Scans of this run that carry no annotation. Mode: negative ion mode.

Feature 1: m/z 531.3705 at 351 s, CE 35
Vs [above 60% of base peak]	84.009 / 161.208 / 174.166 / 174.955 / 212.226 / 242.189 / 298.265 / 305.286

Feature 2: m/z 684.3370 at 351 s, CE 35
Vs [above 60% of base peak]	112.985 / 506.320
S [25-60%]	144.881 / 192.945 / 258.024 / 499.199 / 606.615 / 638.418
M [5-25%]	320.324

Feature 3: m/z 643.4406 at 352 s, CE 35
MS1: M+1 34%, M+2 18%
Vs [above 60% of base peak]	181.086 / 451.377
S [25-60%]	479.374
M [5-25%]	125.022 / 146.024 / 147.153 / 155.070 / 168.037 / 258.956 / 307.040 / 412.721

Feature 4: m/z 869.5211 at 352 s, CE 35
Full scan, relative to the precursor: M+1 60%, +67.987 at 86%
Vs [above 60% of base peak]	112.985 / 673.523
S [25-60%]	178.904 / 431.288 / 690.711 / 747.323
M [5-25%]	99.856

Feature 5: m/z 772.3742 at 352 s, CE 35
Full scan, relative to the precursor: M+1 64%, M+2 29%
Vs [above 60% of base peak]	100.933 / 158.974 / 462.284 / 594.380 / 726.479
S [25-60%]	115.920
M [5-25%]	109.081 / 129.936 / 138.065 / 213.142 / 219.787 / 223.030 / 226.965 / 258.256 / 306.803 / 311.835 / 512.253 / 651.593

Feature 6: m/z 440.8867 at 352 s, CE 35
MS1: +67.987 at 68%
Vs [above 60% of base peak]	174.955 / 304.912
S [25-60%]	146.961
M [5-25%]	111.000 / 150.108

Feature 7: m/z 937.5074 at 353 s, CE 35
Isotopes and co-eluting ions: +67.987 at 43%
Vs [above 60% of base peak]	112.985 / 191.183 / 229.033 / 416.105 / 839.788
S [25-60%]	95.021 / 108.938 / 124.980 / 125.951

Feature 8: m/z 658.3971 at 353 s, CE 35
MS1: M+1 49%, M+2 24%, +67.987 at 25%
Vs [above 60% of base peak]	482.295 / 614.392
S [25-60%]	480.296
M [5-25%]	187.208 / 189.078 / 237.879 / 354.716 / 433.674 / 446.031 / 557.851 / 653.526

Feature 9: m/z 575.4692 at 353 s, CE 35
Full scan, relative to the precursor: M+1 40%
Vs [above 60% of base peak]	575.469
M [5-25%]	138.882 / 345.065 / 395.351 / 408.041

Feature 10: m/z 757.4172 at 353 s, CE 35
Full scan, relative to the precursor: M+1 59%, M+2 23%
Vs [above 60% of base peak]	100.933 / 158.975
S [25-60%]	115.920 / 312.010 / 409.433 / 668.802
M [5-25%]	93.035 / 105.940 / 106.056 / 109.087 / 147.938 / 154.898 / 190.916 / 207.014 / 334.337 / 376.885 / 499.235 / 711.452

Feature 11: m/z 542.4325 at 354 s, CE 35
Vs [above 60% of base peak]	75.000 / 81.014 / 92.066 / 151.819 / 157.080 / 177.032 / 284.703 / 306.301 / 349.826 / 455.307

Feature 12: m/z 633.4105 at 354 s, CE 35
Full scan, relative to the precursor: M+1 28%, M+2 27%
Vs [above 60% of base peak]	95.961 / 96.887 / 110.009 / 133.025 / 267.949 / 431.132 / 532.261 / 541.369

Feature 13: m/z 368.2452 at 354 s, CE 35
Vs [above 60% of base peak]	224.076 / 324.091
S [25-60%]	183.050 / 199.045 / 296.097 / 296.261
M [5-25%]	63.064 / 75.966 / 116.007 / 268.066 / 293.887 / 343.338

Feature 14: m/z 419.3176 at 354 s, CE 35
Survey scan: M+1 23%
Vs [above 60% of base peak]	89.024
S [25-60%]	148.956 / 216.943 / 357.281
M [5-25%]	184.908

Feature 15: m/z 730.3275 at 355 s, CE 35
Vs [above 60% of base peak]	462.288 / 552.339 / 684.436
S [25-60%]	100.934 / 158.976 / 594.385
M [5-25%]	97.957 / 129.939 / 138.174 / 159.024 / 168.109 / 375.239 / 412.673 / 642.437 / 688.282

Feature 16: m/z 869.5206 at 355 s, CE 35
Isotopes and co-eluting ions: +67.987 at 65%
Vs [above 60% of base peak]	112.985 / 127.838 / 177.005 / 292.841 / 535.632 / 578.491 / 713.533 / 764.712 / 781.999 / 833.926
S [25-60%]	117.046 / 124.894

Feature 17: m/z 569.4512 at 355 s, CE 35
Vs [above 60% of base peak]	391.232
S [25-60%]	523.330
M [5-25%]	92.862 / 260.973 / 343.092 / 344.258

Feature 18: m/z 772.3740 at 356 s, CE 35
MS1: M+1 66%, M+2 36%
Vs [above 60% of base peak]	100.933 / 462.284 / 594.381 / 726.477
S [25-60%]	115.920 / 158.974
M [5-25%]	98.954 / 139.926 / 169.902 / 176.194 / 184.215 / 195.772 / 243.846 / 257.239 / 276.087 / 312.973

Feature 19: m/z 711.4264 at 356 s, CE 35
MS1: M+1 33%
Vs [above 60% of base peak]	112.986
S [25-60%]	86.935 / 121.904 / 163.938 / 197.832 / 271.080 / 288.798 / 449.469 / 488.556 / 623.093

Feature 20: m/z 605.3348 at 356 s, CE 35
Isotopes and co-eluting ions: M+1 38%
Vs [above 60% of base peak]	100.933 / 158.975
S [25-60%]	115.920
M [5-25%]	93.131 / 98.861 / 112.985 / 282.079 / 296.714 / 394.000 / 394.741

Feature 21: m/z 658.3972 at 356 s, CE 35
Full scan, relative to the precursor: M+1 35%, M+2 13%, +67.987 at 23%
Vs [above 60% of base peak]	482.298 / 614.394
M [5-25%]	93.942 / 99.086 / 128.161 / 133.928 / 160.209 / 164.199 / 263.209 / 472.984 / 480.295 / 481.298 / 533.225 / 574.217

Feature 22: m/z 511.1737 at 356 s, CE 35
Vs [above 60% of base peak]	333.071
S [25-60%]	102.956 / 238.931 / 315.061 / 465.167
M [5-25%]	125.081 / 200.152 / 306.858

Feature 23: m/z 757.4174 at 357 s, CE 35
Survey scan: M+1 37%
Vs [above 60% of base peak]	100.933 / 158.975
S [25-60%]	115.920 / 152.962 / 258.060 / 294.014 / 353.756 / 389.241 / 389.753 / 427.360 / 573.103 / 658.571 / 697.549
M [5-25%]	96.995 / 110.910

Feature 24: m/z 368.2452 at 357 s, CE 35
Vs [above 60% of base peak]	324.092
S [25-60%]	224.076 / 296.097
M [5-25%]	100.921 / 303.793 / 337.860

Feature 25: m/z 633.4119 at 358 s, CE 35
Vs [above 60% of base peak]	174.182 / 352.035 / 386.332 / 446.796 / 462.187 / 563.247 / 571.315

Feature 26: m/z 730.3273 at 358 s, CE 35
Vs [above 60% of base peak]	462.288 / 552.338 / 594.386 / 684.437
S [25-60%]	100.934
M [5-25%]	83.907 / 100.930 / 115.921 / 123.014 / 158.975 / 211.170 / 237.079 / 260.220 / 274.974 / 462.158 / 489.799 / 699.392

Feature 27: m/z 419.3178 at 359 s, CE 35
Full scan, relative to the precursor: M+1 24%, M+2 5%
Vs [above 60% of base peak]	89.024 / 148.956
S [25-60%]	97.853 / 156.058 / 226.127 / 243.911 / 284.930 / 357.282

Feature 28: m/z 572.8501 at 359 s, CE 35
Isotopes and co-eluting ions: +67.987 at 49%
Vs [above 60% of base peak]	164.927 / 174.955 / 368.888
S [25-60%]	132.062 / 174.049 / 183.143 / 300.901 / 332.184 / 339.220 / 399.260 / 463.723 / 480.188 / 538.400

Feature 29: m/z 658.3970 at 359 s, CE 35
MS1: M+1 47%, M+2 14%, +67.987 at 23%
Vs [above 60% of base peak]	482.296 / 614.393
M [5-25%]	108.088 / 118.134 / 122.946 / 205.830 / 332.230 / 481.298

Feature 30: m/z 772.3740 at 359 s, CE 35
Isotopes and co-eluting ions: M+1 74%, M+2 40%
Vs [above 60% of base peak]	594.381 / 726.478
S [25-60%]	100.933 / 158.974 / 462.284
M [5-25%]	93.946 / 115.920 / 125.081 / 160.985 / 181.831 / 195.857 / 281.844 / 285.116 / 293.810 / 338.003 / 365.368 / 575.242 / 734.546

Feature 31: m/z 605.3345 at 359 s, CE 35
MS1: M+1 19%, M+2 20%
Vs [above 60% of base peak]	100.933 / 158.975
S [25-60%]	115.920
M [5-25%]	86.001 / 106.899 / 128.972 / 205.880 / 410.500 / 540.712 / 543.911

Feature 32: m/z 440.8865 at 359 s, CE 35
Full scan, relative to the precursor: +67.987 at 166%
Vs [above 60% of base peak]	174.955 / 304.913
M [5-25%]	92.942 / 118.933 / 146.960 / 187.847 / 219.034 / 227.785 / 228.026 / 250.942 / 353.947 / 423.809

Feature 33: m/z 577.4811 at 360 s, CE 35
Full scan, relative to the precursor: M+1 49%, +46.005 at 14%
Vs [above 60% of base peak]	281.247 / 313.237 / 577.483
S [25-60%]	148.035 / 174.955 / 295.227 / 304.913 / 559.467
M [5-25%]	125.093 / 157.186 / 180.132 / 323.104 / 403.288 / 506.713

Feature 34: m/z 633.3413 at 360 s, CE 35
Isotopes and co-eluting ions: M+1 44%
Vs [above 60% of base peak]	176.011 / 229.791 / 230.188 / 234.094 / 337.796 / 486.480 / 546.241 / 621.020

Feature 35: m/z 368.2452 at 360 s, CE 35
Vs [above 60% of base peak]	224.077 / 296.097 / 324.091
S [25-60%]	108.038 / 125.127 / 133.890 / 156.998 / 198.179 / 199.044 / 322.179 / 349.712

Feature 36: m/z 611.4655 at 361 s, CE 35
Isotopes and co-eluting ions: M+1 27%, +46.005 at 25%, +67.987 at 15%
Vs [above 60% of base peak]	611.466
S [25-60%]	225.112
M [5-25%]	103.095 / 107.074 / 124.893 / 129.855 / 189.805 / 243.123 / 285.787 / 300.095 / 310.848 / 406.271

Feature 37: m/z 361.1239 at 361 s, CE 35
Vs [above 60% of base peak]	61.988
M [5-25%]	65.912 / 70.878 / 82.961 / 92.927 / 102.893 / 106.145 / 158.929 / 186.864 / 205.856 / 298.850

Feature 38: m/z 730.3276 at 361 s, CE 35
Vs [above 60% of base peak]	462.288 / 552.339 / 594.385 / 684.436
S [25-60%]	100.934 / 158.976
M [5-25%]	82.866 / 107.110 / 115.921 / 124.933 / 126.145 / 138.826 / 237.156 / 375.241 / 553.111 / 655.951

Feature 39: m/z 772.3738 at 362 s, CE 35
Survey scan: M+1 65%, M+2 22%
Vs [above 60% of base peak]	115.920 / 158.974 / 462.285 / 594.382 / 726.478
S [25-60%]	100.933 / 745.942
M [5-25%]	104.962 / 106.066 / 112.860 / 179.053 / 284.764 / 404.138 / 418.386 / 426.238 / 426.416 / 439.715 / 454.123

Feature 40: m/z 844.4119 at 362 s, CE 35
Vs [above 60% of base peak]	115.920 / 158.974 / 303.937 / 632.842 / 643.804 / 835.260
S [25-60%]	89.973 / 100.933 / 134.856

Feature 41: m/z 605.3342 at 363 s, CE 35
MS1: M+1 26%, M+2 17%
Vs [above 60% of base peak]	100.933 / 158.975
S [25-60%]	115.920
M [5-25%]	277.728 / 280.148 / 384.874 / 434.094 / 470.690 / 471.315

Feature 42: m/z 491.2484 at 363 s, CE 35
Vs [above 60% of base peak]	100.933 / 115.920 / 158.975
S [25-60%]	331.266 / 445.352
M [5-25%]	76.908 / 111.972 / 274.091 / 310.897 / 346.208 / 348.282 / 461.042

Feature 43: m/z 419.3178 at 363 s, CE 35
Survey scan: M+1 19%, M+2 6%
Vs [above 60% of base peak]	89.024
S [25-60%]	148.956 / 357.281
M [5-25%]	82.866 / 117.853 / 136.833 / 226.815 / 247.296 / 375.271

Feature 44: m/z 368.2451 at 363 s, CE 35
Vs [above 60% of base peak]	224.076 / 324.091
S [25-60%]	107.108 / 199.045 / 296.097 / 309.251
M [5-25%]	75.092 / 108.092 / 124.933 / 130.115 / 183.050 / 187.923 / 291.968

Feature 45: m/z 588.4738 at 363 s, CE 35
Vs [above 60% of base peak]	112.985 / 248.899
S [25-60%]	142.971 / 182.199 / 191.025 / 200.998 / 255.713 / 261.950 / 262.305 / 297.851 / 313.098 / 316.888 / 395.299 / 588.476

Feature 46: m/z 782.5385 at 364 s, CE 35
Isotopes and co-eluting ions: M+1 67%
Vs [above 60% of base peak]	736.535
M [5-25%]	89.960 / 107.147 / 118.925 / 174.061 / 215.235 / 232.160 / 284.268 / 347.149 / 352.773 / 487.579 / 713.098 / 729.919

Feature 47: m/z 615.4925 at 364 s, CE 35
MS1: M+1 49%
Vs [above 60% of base peak]	107.087 / 158.974 / 185.224 / 218.924 / 249.795 / 534.031 / 607.733 / 610.517 / 611.167

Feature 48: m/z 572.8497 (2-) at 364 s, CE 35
Vs [above 60% of base peak]	147.308 / 147.318 / 164.926 / 173.401 / 173.411 / 526.335
S [25-60%]	147.299 / 147.327 / 174.955 / 215.998 / 232.913 / 297.507 / 332.639 / 383.830 / 480.293 / 519.790 / 589.334 / 778.159

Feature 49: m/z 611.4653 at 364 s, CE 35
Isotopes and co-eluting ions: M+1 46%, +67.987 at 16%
Vs [above 60% of base peak]	611.466
S [25-60%]	225.112
M [5-25%]	125.031 / 128.858 / 155.058 / 202.235 / 243.124 / 326.223 / 398.860

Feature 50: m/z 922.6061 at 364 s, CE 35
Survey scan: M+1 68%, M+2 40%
Vs [above 60% of base peak]	876.601
M [5-25%]	102.943 / 106.046 / 106.961 / 135.023 / 144.050 / 381.692 / 419.437 / 574.537 / 624.817 / 767.071

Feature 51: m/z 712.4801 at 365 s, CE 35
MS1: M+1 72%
Vs [above 60% of base peak]	100.934 / 158.976
S [25-60%]	115.921
M [5-25%]	82.053 / 97.040 / 180.862 / 197.174 / 304.915 / 399.225 / 674.131

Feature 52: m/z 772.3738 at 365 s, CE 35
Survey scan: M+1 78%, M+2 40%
Vs [above 60% of base peak]	158.975 / 462.285 / 594.381
S [25-60%]	100.933 / 115.920 / 726.479
M [5-25%]	107.107 / 158.981 / 195.082 / 197.165 / 273.058 / 314.217 / 339.896 / 341.392 / 382.465 / 459.463 / 509.358 / 521.834

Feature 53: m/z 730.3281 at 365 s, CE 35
Vs [above 60% of base peak]	462.288 / 552.339 / 684.436
S [25-60%]	594.386
M [5-25%]	100.934 / 113.134 / 124.984 / 156.899 / 158.975 / 198.104 / 384.684 / 473.744 / 479.484

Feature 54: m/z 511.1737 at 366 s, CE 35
Vs [above 60% of base peak]	333.072 / 465.169
S [25-60%]	102.956 / 238.931 / 315.060 / 363.337
M [5-25%]	140.848 / 316.836 / 393.998 / 419.836 / 464.446 / 473.563 / 508.180

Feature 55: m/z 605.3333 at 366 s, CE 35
Vs [above 60% of base peak]	100.933 / 158.975
S [25-60%]	115.920
M [5-25%]	87.101 / 112.985 / 117.073 / 148.083 / 304.797 / 373.150 / 453.063 / 594.089

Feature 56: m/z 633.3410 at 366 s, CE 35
Vs [above 60% of base peak]	173.406
S [25-60%]	147.305 / 147.315 / 147.324
M [5-25%]	127.593 / 138.034 / 140.681 / 142.325 / 147.260 / 147.287 / 147.297 / 147.333 / 147.342 / 203.948 / 238.485 / 268.697

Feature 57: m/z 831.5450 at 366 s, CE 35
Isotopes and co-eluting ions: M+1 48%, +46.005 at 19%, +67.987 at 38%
Vs [above 60% of base peak]	112.985
S [25-60%]	123.896 / 134.155 / 134.923 / 135.058 / 156.173 / 174.192 / 212.751 / 282.785 / 339.241 / 506.133 / 590.370

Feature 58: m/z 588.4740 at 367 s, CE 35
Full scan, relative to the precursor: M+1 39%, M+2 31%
Vs [above 60% of base peak]	112.985 / 248.899
S [25-60%]	150.956 / 314.135 / 588.475

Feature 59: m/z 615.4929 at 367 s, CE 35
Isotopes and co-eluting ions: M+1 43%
Vs [above 60% of base peak]	97.909 / 261.944 / 304.739 / 309.387 / 353.326 / 423.421 / 492.343 / 569.497 / 588.525
S [25-60%]	187.043

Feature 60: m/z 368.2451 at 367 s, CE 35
Vs [above 60% of base peak]	296.096 / 324.092
S [25-60%]	199.044 / 224.076 / 268.065
M [5-25%]	87.004 / 101.110 / 133.980 / 225.793 / 254.050 / 298.228 / 341.378

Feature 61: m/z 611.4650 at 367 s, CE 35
Vs [above 60% of base peak]	100.095 / 115.941 / 125.016 / 326.719 / 426.828 / 611.465
S [25-60%]	97.011

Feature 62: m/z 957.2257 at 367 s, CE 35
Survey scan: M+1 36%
Vs [above 60% of base peak]	221.109 / 237.927 / 251.308 / 278.988 / 292.011 / 302.926 / 549.143 / 757.590
S [25-60%]	108.118 / 114.918

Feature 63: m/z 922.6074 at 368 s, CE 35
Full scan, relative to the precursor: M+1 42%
Vs [above 60% of base peak]	876.600
M [5-25%]	102.006 / 109.042 / 123.983 / 138.941 / 141.870 / 203.057 / 222.239 / 223.822 / 255.016 / 313.697 / 328.408 / 493.917 / 623.394

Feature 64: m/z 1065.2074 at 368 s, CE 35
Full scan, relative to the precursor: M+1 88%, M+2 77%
Vs [above 60% of base peak]	115.920 / 158.975
S [25-60%]	822.197
M [5-25%]	205.050 / 336.228 / 780.542

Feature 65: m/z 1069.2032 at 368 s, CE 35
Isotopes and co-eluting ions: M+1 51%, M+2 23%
Vs [above 60% of base peak]	1022.661
S [25-60%]	115.920 / 158.975 / 159.923 / 163.150 / 174.991 / 574.138
M [5-25%]	102.931 / 102.952

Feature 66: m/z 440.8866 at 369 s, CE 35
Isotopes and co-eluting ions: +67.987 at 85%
Vs [above 60% of base peak]	174.955 / 304.913
S [25-60%]	146.960
M [5-25%]	75.948 / 103.063 / 124.908 / 130.946 / 190.967 / 362.031 / 397.859

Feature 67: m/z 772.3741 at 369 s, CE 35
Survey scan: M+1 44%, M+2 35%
Vs [above 60% of base peak]	462.284 / 594.380
S [25-60%]	100.933 / 158.974 / 726.479
M [5-25%]	101.021 / 104.882 / 111.846 / 115.920 / 123.038 / 138.101 / 192.177 / 217.024 / 254.084 / 569.009 / 704.633 / 729.541

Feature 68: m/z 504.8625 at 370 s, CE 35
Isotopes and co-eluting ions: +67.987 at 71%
Vs [above 60% of base peak]	164.927
S [25-60%]	146.960 / 174.955 / 187.005 / 232.914 / 478.564
M [5-25%]	84.943 / 184.921

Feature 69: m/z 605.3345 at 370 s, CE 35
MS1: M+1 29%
Vs [above 60% of base peak]	100.933 / 158.975
S [25-60%]	115.920
M [5-25%]	106.969 / 112.985 / 133.152 / 148.906 / 269.732 / 489.417 / 520.766 / 536.752

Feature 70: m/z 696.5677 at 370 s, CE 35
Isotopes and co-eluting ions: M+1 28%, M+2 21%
Vs [above 60% of base peak]	96.064 / 108.936 / 113.075 / 134.911 / 141.132 / 168.846 / 241.234 / 356.707 / 578.850 / 696.563

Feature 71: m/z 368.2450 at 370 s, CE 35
Vs [above 60% of base peak]	224.076 / 296.097 / 324.092
S [25-60%]	63.915 / 130.908 / 199.044 / 237.950 / 268.067 / 287.975 / 304.068 / 347.722

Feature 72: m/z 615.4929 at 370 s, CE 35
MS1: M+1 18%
Vs [above 60% of base peak]	98.903 / 133.870 / 184.000 / 199.242 / 403.087

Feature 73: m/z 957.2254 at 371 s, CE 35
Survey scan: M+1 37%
Vs [above 60% of base peak]	179.866 / 192.916 / 211.077 / 305.191 / 318.156 / 408.880 / 843.470 / 897.763
S [25-60%]	114.066 / 121.857 / 133.895 / 160.909 / 244.085

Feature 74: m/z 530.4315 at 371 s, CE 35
Vs [above 60% of base peak]	84.009
S [25-60%]	74.955 / 144.033 / 210.115

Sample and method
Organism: Homo sapiens
Mass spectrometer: Obitrap ID-X Tribrid
Run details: clinical group: deceased body donor; decomposition stage: Skeletonised; material: tibial bone; time: 790 days post-mortem; method: HILIC, negative ESI, metabolomics
Project: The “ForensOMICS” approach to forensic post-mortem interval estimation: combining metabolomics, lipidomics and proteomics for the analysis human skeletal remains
